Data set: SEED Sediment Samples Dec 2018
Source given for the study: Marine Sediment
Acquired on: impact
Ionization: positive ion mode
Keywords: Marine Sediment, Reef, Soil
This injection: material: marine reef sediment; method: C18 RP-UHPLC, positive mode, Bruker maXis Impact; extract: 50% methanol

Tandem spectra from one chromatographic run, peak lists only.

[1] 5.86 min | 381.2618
m_z: [105.033, 123.041, 149.024, 171.063, 173.078, 381.262]
ab: [2, 3, 5, 46, 20, 100]

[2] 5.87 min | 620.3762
m_z: [269.939, 289.947, 290.930, 291.940, 331.952, 333.950, 351.963, 353.958, 373.966, 391.973, 393.971, 413.978, 415.971, 455.989, 457.983, 475.996, 477.990, 478.989, 540.008, 541.008, 558.015, 620.376]
ab: [5, 6, 5, 4, 10, 4, 6, 4, 4, 5, 18, 15, 14, 15, 7, 18, 32, 5, 100, 12, 32, 8]

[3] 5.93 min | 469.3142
m_z: [127.036, 171.062, 173.077, 185.152, 196.089, 215.090, 217.102, 259.116, 260.119, 261.134, 262.134, 321.235, 363.254, 364.253, 365.267, 401.212, 467.297, 469.314]
ab: [2, 9, 3, 3, 1, 5, 2, 33, 3, 3, 2, 1, 1, 1, 4, 1, 22, 100]

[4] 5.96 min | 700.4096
m_z: [133.085, 158.962, 277.214, 295.225, 321.246, 323.260, 339.257, 643.353, 643.859, 644.000, 700.410]
ab: [10, 5, 7, 11, 5, 7, 8, 10, 13, 12, 100]

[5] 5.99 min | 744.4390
m_z: [89.061, 133.088, 199.130, 295.223, 323.257, 339.256, 607.016, 665.871, 687.391, 687.885, 688.392, 688.886, 708.428, 741.419, 744.436]
ab: [10, 7, 8, 6, 7, 5, 5, 5, 25, 22, 8, 9, 7, 7, 100]

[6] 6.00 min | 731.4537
m_z: [93.074, 133.086, 177.110, 185.155, 321.243, 323.257, 324.262, 700.404, 701.905, 728.432, 729.422, 729.935, 731.455]
ab: [1, 2, 1, 2, 2, 2, 1, 1, 1, 3, 5, 3, 100]

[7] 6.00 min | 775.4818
m_z: [133.086, 225.149, 321.247, 323.258, 744.432, 744.937, 745.435, 772.448, 773.425, 773.933, 775.480]
ab: [2, 1, 2, 1, 2, 1, 1, 2, 2, 1, 100]

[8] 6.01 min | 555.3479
m_z: [99.044, 259.115, 303.143, 323.255, 552.301, 553.324, 553.803, 555.350]
ab: [2, 5, 3, 5, 2, 13, 3, 100]

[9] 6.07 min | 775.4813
m_z: [323.264, 772.449, 773.463, 773.934, 775.480]
ab: [13, 14, 22, 4, 100]

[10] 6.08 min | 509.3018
m_z: [81.070, 89.059, 95.085, 277.216, 287.061, 295.225, 321.242, 323.256, 339.255, 342.262, 464.373, 498.802, 506.295, 507.293, 507.789, 509.300]
ab: [3, 5, 2, 7, 3, 11, 4, 5, 5, 3, 3, 3, 4, 7, 3, 100]

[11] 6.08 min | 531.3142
m_z: [89.059, 105.072, 165.129, 218.102, 240.113, 277.219, 279.235, 295.232, 323.258, 339.250, 528.309, 528.804, 529.303, 529.797, 531.311]
ab: [4, 2, 3, 2, 2, 8, 2, 9, 4, 7, 2, 2, 7, 2, 100]

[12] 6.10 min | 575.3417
m_z: [125.094, 133.087, 165.127, 177.111, 277.214, 295.225, 323.260, 339.253, 573.325, 573.821, 575.339]
ab: [2, 6, 4, 2, 3, 5, 4, 4, 9, 2, 100]

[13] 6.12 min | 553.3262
m_z: [135.117, 321.243, 324.258, 496.272, 496.774, 551.314, 553.326]
ab: [6, 5, 5, 33, 24, 10, 100]

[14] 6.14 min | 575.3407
m_z: [161.123, 225.148, 321.241, 518.289, 518.789, 519.291, 551.330, 573.324, 575.338]
ab: [5, 7, 7, 55, 12, 5, 5, 5, 100]

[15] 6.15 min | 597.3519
m_z: [133.086, 225.149, 540.298, 540.801, 541.302, 594.337, 595.350, 595.844, 597.354]
ab: [11, 6, 42, 25, 8, 7, 5, 9, 100]

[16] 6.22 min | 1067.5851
m_z: [154.160, 284.164, 300.206, 301.191, 302.178, 448.227, 449.212, 454.341, 466.233, 467.235, 584.355, 601.375, 602.358, 603.364, 604.364, 748.413, 749.404, 766.414, 767.431, 902.548, 903.543, 1067.585]
ab: [3, 3, 2, 6, 11, 5, 4, 2, 7, 4, 2, 4, 23, 7, 2, 8, 2, 9, 3, 7, 3, 100]

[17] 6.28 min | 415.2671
m_z: [357.147, 415.266]
ab: [12, 100]

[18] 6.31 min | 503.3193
m_z: [128.952, 199.170, 503.318]
ab: [4, 9, 100]

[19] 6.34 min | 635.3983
m_z: [81.072, 89.058, 226.949, 307.265, 371.163, 427.196, 612.025, 613.342, 632.360, 633.368, 633.877, 635.399]
ab: [3, 4, 6, 6, 3, 4, 4, 4, 5, 4, 5, 100]

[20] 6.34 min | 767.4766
m_z: [133.086, 166.090, 177.113, 307.266, 700.416, 744.109, 744.444, 745.114, 745.428, 764.447, 765.447, 765.956, 767.478]
ab: [8, 3, 3, 11, 5, 5, 12, 4, 3, 4, 15, 10, 100]

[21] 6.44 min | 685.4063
m_z: [89.059, 90.062, 93.068, 95.084, 133.086, 307.264, 308.269, 481.262, 525.284, 641.708, 651.397, 652.123, 682.426, 682.731, 683.397, 683.730, 683.896, 685.404]
ab: [7, 2, 3, 3, 5, 11, 2, 3, 3, 2, 2, 5, 2, 3, 4, 4, 3, 100]

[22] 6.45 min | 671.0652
m_z: [89.059, 95.086, 107.084, 133.085, 177.109, 262.926, 307.258, 652.129, 652.383, 652.629, 667.414, 668.720, 669.050, 669.379, 671.061]
ab: [20, 7, 7, 25, 9, 7, 22, 12, 10, 6, 6, 7, 7, 14, 100]

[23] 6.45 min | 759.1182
m_z: [89.060, 133.089, 135.114, 140.068, 226.950, 307.262, 308.264, 691.889, 701.405, 714.752, 715.090, 715.422, 728.917, 737.084, 745.112, 755.454, 755.766, 756.452, 756.778, 757.116, 757.452, 759.114]
ab: [6, 3, 3, 6, 3, 10, 7, 3, 14, 10, 14, 6, 3, 3, 3, 7, 3, 4, 4, 9, 10, 100]

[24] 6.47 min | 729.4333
m_z: [81.068, 133.086, 177.114, 284.199, 307.261, 625.339, 685.394, 686.069, 693.430, 693.925, 726.415, 726.749, 727.425, 727.749, 729.434]
ab: [5, 6, 5, 3, 16, 4, 6, 5, 4, 9, 5, 4, 5, 6, 100]

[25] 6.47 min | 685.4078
m_z: [133.086, 154.160, 226.950, 307.262, 308.267, 570.319, 642.053, 649.389, 649.898, 652.131, 660.724, 661.076, 682.408, 683.379, 685.406]
ab: [8, 5, 5, 22, 10, 5, 5, 7, 5, 8, 11, 6, 6, 6, 100]

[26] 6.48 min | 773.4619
m_z: [158.966, 226.954, 307.265, 308.268, 525.281, 613.334, 729.427, 729.760, 737.454, 737.963, 738.453, 771.371, 771.451, 773.462]
ab: [4, 5, 12, 4, 3, 3, 5, 7, 11, 9, 4, 41, 21, 100]

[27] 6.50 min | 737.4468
m_z: [89.059, 133.086, 177.113, 307.263, 308.269, 427.197, 481.264, 525.285, 569.313, 671.405, 671.907, 690.401, 690.748, 719.427, 719.752, 734.100, 734.444, 734.765, 734.940, 735.112, 735.444, 737.446]
ab: [2, 2, 2, 9, 2, 1, 1, 1, 1, 1, 1, 1, 1, 1, 1, 1, 4, 1, 1, 2, 2, 100]

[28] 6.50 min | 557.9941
m_z: [123.117, 133.083, 177.111, 245.228, 307.261, 308.264, 481.260, 521.295, 525.289, 555.993, 556.322, 557.997]
ab: [5, 6, 5, 7, 11, 3, 3, 3, 9, 5, 4, 100]

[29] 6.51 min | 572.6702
m_z: [133.085, 159.103, 177.111, 307.264, 308.268, 310.849, 337.237, 393.206, 481.263, 497.225, 525.289, 528.643, 546.293, 569.315, 570.674, 570.999, 572.671]
ab: [2, 2, 2, 13, 5, 2, 3, 2, 4, 2, 5, 5, 2, 4, 4, 4, 100]

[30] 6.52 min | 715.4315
m_z: [89.059, 133.084, 177.111, 245.224, 263.236, 305.154, 307.261, 308.265, 309.268, 481.258, 649.394, 649.895, 690.070, 690.405, 690.740, 691.072, 712.419, 712.922, 713.419, 715.428]
ab: [2, 3, 2, 1, 1, 1, 9, 2, 1, 1, 1, 1, 2, 3, 1, 1, 2, 1, 1, 100]

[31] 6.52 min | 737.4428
m_z: [89.059, 133.085, 177.112, 307.261, 308.264, 671.406, 671.905, 690.067, 690.398, 690.736, 719.758, 734.097, 734.435, 734.762, 734.934, 735.100, 735.435, 737.442]
ab: [1, 4, 2, 9, 2, 2, 1, 1, 1, 1, 1, 4, 5, 3, 1, 1, 1, 100]

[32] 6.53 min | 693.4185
m_z: [89.059, 109.099, 133.085, 175.095, 177.110, 307.260, 308.264, 602.355, 646.042, 646.377, 646.713, 675.393, 675.733, 676.062, 690.070, 690.404, 690.739, 690.909, 691.071, 691.408, 691.741, 693.416]
ab: [2, 1, 5, 1, 1, 11, 3, 1, 2, 3, 2, 2, 2, 1, 13, 21, 12, 1, 6, 3, 1, 100]

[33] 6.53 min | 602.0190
m_z: [89.061, 95.083, 109.102, 133.085, 144.075, 177.112, 263.233, 307.262, 308.266, 393.205, 437.228, 481.256, 493.258, 525.279, 537.287, 557.992, 558.325, 569.315, 570.315, 600.011, 600.341, 602.018]
ab: [4, 1, 1, 4, 2, 2, 1, 14, 3, 1, 1, 2, 1, 2, 1, 2, 3, 2, 1, 4, 4, 100]

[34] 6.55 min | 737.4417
m_z: [89.059, 95.085, 133.084, 177.111, 307.260, 308.262, 671.402, 671.901, 690.063, 734.091, 734.427, 734.762, 734.935, 735.095, 735.432, 737.439]
ab: [2, 1, 3, 1, 12, 3, 1, 1, 1, 3, 6, 2, 2, 2, 1, 100]

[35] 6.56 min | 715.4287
m_z: [89.058, 95.083, 109.101, 123.117, 133.084, 177.111, 245.225, 307.260, 308.264, 309.270, 646.037, 649.386, 649.893, 690.066, 690.401, 690.736, 691.067, 712.421, 712.922, 713.417, 713.922, 715.427]
ab: [3, 1, 1, 1, 3, 2, 1, 13, 2, 1, 1, 1, 1, 2, 3, 1, 1, 2, 1, 1, 1, 100]

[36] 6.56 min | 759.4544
m_z: [89.058, 133.084, 177.109, 307.260, 308.262, 309.266, 693.414, 693.913, 694.412, 734.423, 734.761, 756.443, 756.946, 757.438, 759.452]
ab: [2, 3, 1, 12, 3, 1, 1, 1, 1, 1, 1, 1, 1, 1, 100]

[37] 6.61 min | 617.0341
m_z: [89.060, 133.086, 307.264, 308.268, 331.950, 351.962, 353.958, 393.970, 413.976, 415.973, 455.990, 457.986, 475.998, 477.991, 493.260, 540.005, 558.013, 572.673, 573.004, 614.687, 615.027, 617.031]
ab: [5, 4, 11, 4, 6, 6, 3, 13, 5, 8, 12, 3, 10, 15, 3, 40, 14, 5, 3, 5, 5, 100]

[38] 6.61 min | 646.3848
m_z: [89.061, 99.047, 133.088, 177.111, 213.184, 307.263, 371.161, 449.237, 558.001, 602.024, 602.363, 602.688, 604.380, 644.007, 644.385, 644.713, 644.882, 646.383]
ab: [8, 3, 12, 4, 23, 23, 6, 4, 5, 7, 11, 4, 4, 9, 13, 4, 13, 100]

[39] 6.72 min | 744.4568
m_z: [133.083, 158.962, 177.113, 200.953, 307.263, 308.266, 351.289, 437.231, 481.263, 678.421, 678.911, 679.417, 714.411, 728.851, 741.440, 741.958, 744.456]
ab: [1, 1, 1, 1, 6, 2, 1, 1, 1, 4, 2, 2, 1, 1, 2, 2, 100]

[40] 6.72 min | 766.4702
m_z: [109.100, 133.087, 305.247, 307.264, 308.269, 318.240, 323.258, 700.428, 700.932, 701.435, 708.913, 762.946, 763.419, 763.459, 763.961, 766.468]
ab: [2, 2, 2, 7, 2, 2, 2, 18, 15, 3, 1, 1, 1, 2, 2, 100]

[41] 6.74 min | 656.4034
m_z: [133.086, 307.263, 308.266, 590.365, 590.865, 599.352, 653.390, 653.893, 656.403]
ab: [1, 5, 1, 2, 2, 1, 1, 1, 100]

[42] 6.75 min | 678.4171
m_z: [89.058, 133.084, 200.954, 307.262, 308.265, 343.220, 590.361, 612.377, 612.876, 613.380, 621.371, 621.865, 675.394, 676.408, 676.905, 678.416]
ab: [1, 1, 1, 6, 1, 1, 2, 8, 6, 1, 1, 1, 1, 1, 1, 100]

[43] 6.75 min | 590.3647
m_z: [89.060, 95.084, 133.086, 307.263, 308.267, 524.325, 533.313, 587.360, 587.856, 590.364]
ab: [1, 1, 1, 5, 1, 1, 1, 1, 1, 100]

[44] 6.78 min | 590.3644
m_z: [89.059, 133.085, 177.111, 195.123, 307.264, 308.268, 309.274, 524.326, 524.825, 533.309, 587.357, 588.349, 590.363]
ab: [2, 1, 1, 1, 6, 2, 1, 1, 1, 1, 1, 1, 100]

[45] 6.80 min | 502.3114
m_z: [85.065, 87.044, 89.059, 93.069, 95.086, 109.100, 125.098, 133.086, 163.148, 177.109, 307.264, 308.267, 328.224, 431.272, 485.306, 498.346, 499.349, 499.803, 500.297, 500.355, 500.791, 502.311]
ab: [2, 2, 6, 2, 2, 2, 2, 6, 2, 2, 17, 2, 3, 4, 3, 4, 83, 3, 3, 21, 3, 100]

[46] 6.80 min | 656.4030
m_z: [133.084, 177.114, 307.263, 308.269, 309.271, 590.364, 590.862, 591.372, 653.389, 656.402]
ab: [1, 1, 6, 2, 1, 3, 2, 1, 1, 100]

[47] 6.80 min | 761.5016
m_z: [307.263, 758.475, 761.502]
ab: [1, 1, 100]

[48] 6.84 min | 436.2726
m_z: [133.087, 307.264, 331.168, 436.269]
ab: [4, 6, 3, 100]

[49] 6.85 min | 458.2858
m_z: [307.267, 308.263, 455.285, 458.286]
ab: [9, 5, 6, 100]

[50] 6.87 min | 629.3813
m_z: [89.059, 133.085, 227.201, 228.205, 563.339, 563.839, 629.380]
ab: [1, 1, 11, 1, 2, 1, 100]

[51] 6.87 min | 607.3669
m_z: [133.085, 227.201, 228.203, 307.263, 507.276, 541.326, 541.829, 607.366]
ab: [1, 10, 2, 1, 1, 2, 1, 100]

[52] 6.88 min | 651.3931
m_z: [64.977, 109.105, 158.964, 166.094, 208.173, 227.201, 228.205, 277.092, 307.263, 308.272, 541.319, 551.308, 563.337, 563.846, 564.338, 585.356, 585.857, 586.357, 593.338, 607.358, 651.392]
ab: [1, 1, 1, 1, 1, 8, 3, 1, 7, 2, 2, 1, 2, 1, 1, 16, 9, 2, 1, 1, 100]

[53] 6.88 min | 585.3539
m_z: [89.059, 227.200, 228.205, 519.317, 519.816, 582.342, 585.353]
ab: [1, 8, 1, 2, 1, 1, 100]

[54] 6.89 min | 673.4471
m_z: [200.952, 227.199, 301.137, 393.215, 527.291, 541.333, 541.833, 585.355, 585.860, 607.372, 607.867, 670.416, 670.725, 671.398, 673.449]
ab: [2, 5, 2, 1, 1, 4, 2, 2, 1, 9, 5, 2, 1, 1, 100]

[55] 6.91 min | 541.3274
m_z: [89.060, 133.086, 227.201, 228.205, 431.260, 439.243, 453.272, 475.288, 475.789, 483.268, 538.314, 539.317, 541.327]
ab: [1, 1, 14, 1, 1, 1, 1, 4, 3, 1, 1, 1, 100]

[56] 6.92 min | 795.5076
m_z: [227.200, 795.508]
ab: [1, 100]

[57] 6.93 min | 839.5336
m_z: [227.200, 839.534]
ab: [1, 100]

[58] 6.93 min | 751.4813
m_z: [751.483, 751.848, 751.943]
ab: [100, 2, 1]

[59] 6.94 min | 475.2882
m_z: [83.085, 89.058, 95.086, 102.066, 133.088, 134.089, 174.072, 196.095, 227.201, 228.204, 233.065, 240.112, 277.102, 372.187, 472.283, 472.777, 473.333, 473.786, 475.287]
ab: [2, 3, 3, 2, 5, 2, 2, 2, 88, 13, 4, 2, 2, 2, 5, 3, 3, 2, 100]

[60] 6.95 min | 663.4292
m_z: [463.252, 663.430]
ab: [1, 100]
